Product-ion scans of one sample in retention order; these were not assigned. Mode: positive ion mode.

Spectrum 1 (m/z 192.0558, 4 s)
87.044,4 87.092,5 107.960,12 149.014,14 151.029,100 153.027,15 167.024,10 169.040,54 171.038,10 179.035,10

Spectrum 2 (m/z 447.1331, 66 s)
91.892,7 174.023,10 188.071,14 217.065,9 243.044,13 249.060,7 261.055,100 262.058,22 279.065,11 421.091,6

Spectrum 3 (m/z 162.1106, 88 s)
84.960,16 114.956,2 117.070,2 139.982,5 144.081,100 145.084,38 146.088,2

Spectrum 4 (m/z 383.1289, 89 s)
90.977,2 221.013,16 223.029,100 224.033,10 225.027,21 241.040,5 264.055,2

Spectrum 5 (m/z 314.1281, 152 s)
86.096,3 231.056,100 232.060,11 249.067,16 273.090,4 294.124,3 312.134,22 314.130,7

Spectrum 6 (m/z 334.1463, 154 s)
232.096,8 245.108,15 246.112,48 247.115,8 269.148,14 288.151,11 289.154,98 290.157,21 315.133,13 334.146,100

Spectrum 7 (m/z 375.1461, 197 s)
81.070,8 95.085,9 97.065,8 120.081,10 123.081,11 139.112,9 203.082,8 245.092,13 305.175,9 375.147,100

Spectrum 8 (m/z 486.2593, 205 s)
85.029,10 98.984,10 145.029,13 173.021,7 177.055,100 178.058,7 248.128,5 265.155,38 266.158,7 441.202,8

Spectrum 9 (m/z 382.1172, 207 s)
85.029,5 90.977,4 91.890,3 91.892,4 121.101,4 147.044,3 302.042,5 303.050,100 304.053,9 382.118,14

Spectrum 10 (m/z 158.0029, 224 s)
55.935,24 78.997,18 90.977,39 97.008,41 106.992,97 113.964,42 125.003,100 128.951,39 131.974,20 135.946,21

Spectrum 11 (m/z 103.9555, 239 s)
58.066,73 59.069,5 60.045,3 60.056,5 60.958,5 62.929,100 64.928,3 81.014,3 91.892,8 103.955,5

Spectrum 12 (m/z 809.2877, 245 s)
164.862,7 172.075,8 187.087,7 205.097,14 255.113,9 299.139,100 300.143,19 378.896,8 390.100,7 775.525,8

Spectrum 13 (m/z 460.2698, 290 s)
69.070,5 91.891,5 107.085,9 119.086,100 120.089,11 121.101,5 133.101,5 135.081,36 165.091,9 209.004,4

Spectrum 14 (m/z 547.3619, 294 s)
81.070,12 91.890,9 91.892,15 95.086,7 109.101,7 403.199,8 494.790,7 529.348,8 538.145,7 547.362,100

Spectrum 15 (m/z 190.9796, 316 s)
59.050,10 100.024,9 105.963,100 107.960,14 110.009,28 128.019,94 146.030,8 149.953,28 151.950,7 167.963,12

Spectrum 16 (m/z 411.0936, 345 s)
81.070,7 89.060,15 90.977,11 91.890,8 91.892,11 133.086,9 263.164,9 343.223,15 409.011,7 411.093,100

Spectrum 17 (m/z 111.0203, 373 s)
58.066,4 72.937,4 77.999,25 78.999,4 87.004,100 88.004,91 89.002,41 96.009,6 97.010,32 98.007,15

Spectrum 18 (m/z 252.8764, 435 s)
69.070,4 87.044,16 100.950,2 110.072,3 184.889,100 185.889,10 220.155,3

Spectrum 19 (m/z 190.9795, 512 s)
100.024,11 105.963,87 107.960,19 110.009,33 121.966,16 123.965,15 128.019,100 146.030,8 149.953,31 167.963,12

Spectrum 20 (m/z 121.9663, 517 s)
56.965,24 61.008,3 62.929,23 70.013,45 79.018,100 88.023,27 100.024,5 103.956,7 121.966,36

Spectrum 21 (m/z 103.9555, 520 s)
58.066,21 60.056,4 60.958,4 62.929,100 64.928,5 81.015,2 84.960,3 103.955,5

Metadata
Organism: Homo sapiens
Mass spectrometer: Q Exactive
Preparation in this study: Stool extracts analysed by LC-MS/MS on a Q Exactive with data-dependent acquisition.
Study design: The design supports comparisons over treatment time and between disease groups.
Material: feces
Clinical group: Crohn's disease
Time: week 2
Data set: Untargeted Metabolomics Samples UCSD
Tags: untargeted metabolomics, LCMS
